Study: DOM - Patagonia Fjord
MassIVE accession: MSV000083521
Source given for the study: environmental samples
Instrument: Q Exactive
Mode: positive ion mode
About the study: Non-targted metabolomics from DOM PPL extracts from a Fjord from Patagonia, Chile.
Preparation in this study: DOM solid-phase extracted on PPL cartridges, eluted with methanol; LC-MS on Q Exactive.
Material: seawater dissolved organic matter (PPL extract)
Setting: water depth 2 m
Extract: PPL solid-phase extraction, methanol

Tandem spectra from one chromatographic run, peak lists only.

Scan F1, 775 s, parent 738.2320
mz: 217.0714 425.0754 647.1320 161.0630 499.0961 351.0577 291.0901 143.0525 689.1773 207.8844 302.8603 518.6929 532.8486 99.0449 89.0596 152.1790 91.0575
I: 100.0 61.8 39.5 29.9 10.7 9.6 6.8 6.7 6.4 5.2 5.0 4.9 4.9 4.7 4.7 4.6 4.2

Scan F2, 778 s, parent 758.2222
mz: 299.0616 359.0285 167.0555 91.0574 239.0951 225.0431 149.0448 355.0696 344.9767 281.0511 415.0368 429.0889 221.0842 285.0091 503.1066 283.0315 342.9982 341.0179 324.9862 223.0640 114.0735
I: 100.0 36.4 34.7 31.6 24.6 17.0 17.0 15.8 14.1 11.6 11.0 10.8 9.9 8.7 6.6 4.4 3.4 3.2 2.4 2.2 2.0

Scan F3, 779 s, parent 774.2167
mz: 237.0794 299.0618 167.0555 359.0289 677.4803 91.0575 181.0712 225.0424 149.0449 285.0097 355.0693 429.0882 311.0991 344.9781 223.0642 415.0356 239.0951 503.1079 281.0515 221.0841 163.0604
I: 100.0 29.4 11.0 11.0 9.6 8.1 7.4 6.6 5.3 4.9 4.7 4.4 3.8 3.4 3.3 3.1 3.0 2.5 2.5 2.2 2.0

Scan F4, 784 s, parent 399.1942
mz: 399.1943 296.2953 123.0417 199.0716 137.0572 237.1080 352.4203 381.3336 130.1402
I: 100.0 24.5 6.4 3.7 2.4 2.3 2.1 2.1 1.7

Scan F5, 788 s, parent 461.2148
mz: 415.1826 397.1722 433.1932 248.9005 379.1583 266.9111 438.1977 192.9104 220.9062
I: 100.0 22.6 21.9 12.8 5.5 5.1 4.4 2.8 2.0

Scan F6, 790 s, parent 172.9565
mz: 150.0142 122.0193 149.9405 132.0036 131.9298 90.9033 99.0033 172.9563 104.0086 167.9510 108.9139 145.0354
I: 100.0 63.3 44.7 20.7 17.7 17.5 11.7 3.1 3.0 3.0 2.2 2.2

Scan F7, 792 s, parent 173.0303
mz: 150.0143 122.0193 149.9405 132.0036 90.9033 99.0033 131.9299 173.0303 104.0086 167.9509 97.0077
I: 100.0 66.1 30.6 20.5 12.5 12.4 11.7 4.5 2.9 2.2 2.2

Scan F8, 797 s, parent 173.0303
mz: 150.0143 122.0193 132.0037 149.9406 99.0033 131.9299 90.9033 173.0301 104.0088
I: 100.0 64.6 22.6 17.2 11.6 6.9 6.8 3.5 3.0

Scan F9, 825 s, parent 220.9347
mz: 90.9767 161.0961 165.0546 179.1068 203.1060 175.1117 163.1118 137.0600 119.0857 105.0699 95.0856 133.1014 123.0804
I: 100.0 10.9 5.2 5.1 3.8 3.2 2.7 2.7 2.4 2.4 2.2 2.1 2.1

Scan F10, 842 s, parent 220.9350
mz: 90.9768 161.0963 165.0551 179.1069 203.1067 175.1122 119.0856 133.1013 137.0598 109.0651 105.0701 163.1119 147.0808 163.0758 147.1169
I: 100.0 12.6 7.9 6.1 5.2 4.1 3.5 3.1 2.7 2.6 2.6 2.2 2.2 2.2 2.0

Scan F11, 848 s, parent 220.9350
mz: 90.9768 161.0963 179.1070 165.0547 175.1118 203.1065 133.1011 105.0702 119.0859 137.0597 109.0649 147.1171 107.0857 163.1122
I: 100.0 10.5 6.1 5.6 4.6 4.0 3.1 2.5 2.5 2.4 2.4 2.1 2.1 2.0

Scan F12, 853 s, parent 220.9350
mz: 90.9768 161.0962 179.1069 165.0546 203.1070 175.1120 137.0603 133.1011 119.0857 109.0650 105.0700
I: 100.0 12.9 6.7 5.6 4.3 3.6 2.8 2.8 2.7 2.3 2.1

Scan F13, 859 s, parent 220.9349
mz: 90.9768 161.0962 165.0546 179.1068 175.1118 203.1069 137.0598 133.1012 119.0859 163.1123 93.0699 105.0700 123.0804
I: 100.0 11.9 7.0 5.5 3.5 3.3 2.6 2.6 2.3 2.2 2.1 2.0 2.0

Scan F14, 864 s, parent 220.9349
mz: 90.9767 161.0960 179.1066 165.0547 203.1063 175.1115 137.0598 109.0649 123.0805 161.1329 147.1175 105.0701 95.0492 119.0857
I: 100.0 11.9 6.4 6.3 5.6 4.2 3.4 2.6 2.4 2.3 2.3 2.1 2.1 2.0

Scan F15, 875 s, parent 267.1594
mz: 209.1171 267.1574 99.0441 249.1487 231.1383 123.0806 189.1280 191.1069 109.0649 149.0965 121.1012 93.0700 167.1073 173.0961 207.1385 131.0853 139.0753 145.1012 171.1171 107.0856 125.0600 85.0650 165.0912 133.1013 119.0857 135.0806 81.0701 97.0650
I: 100.0 86.5 77.4 75.0 50.5 49.2 48.2 45.1 43.0 39.4 33.3 29.1 28.8 28.1 27.6 25.8 25.6 25.1 25.0 24.5 24.2 23.6 22.4 22.1 21.7 21.7 21.2 20.8
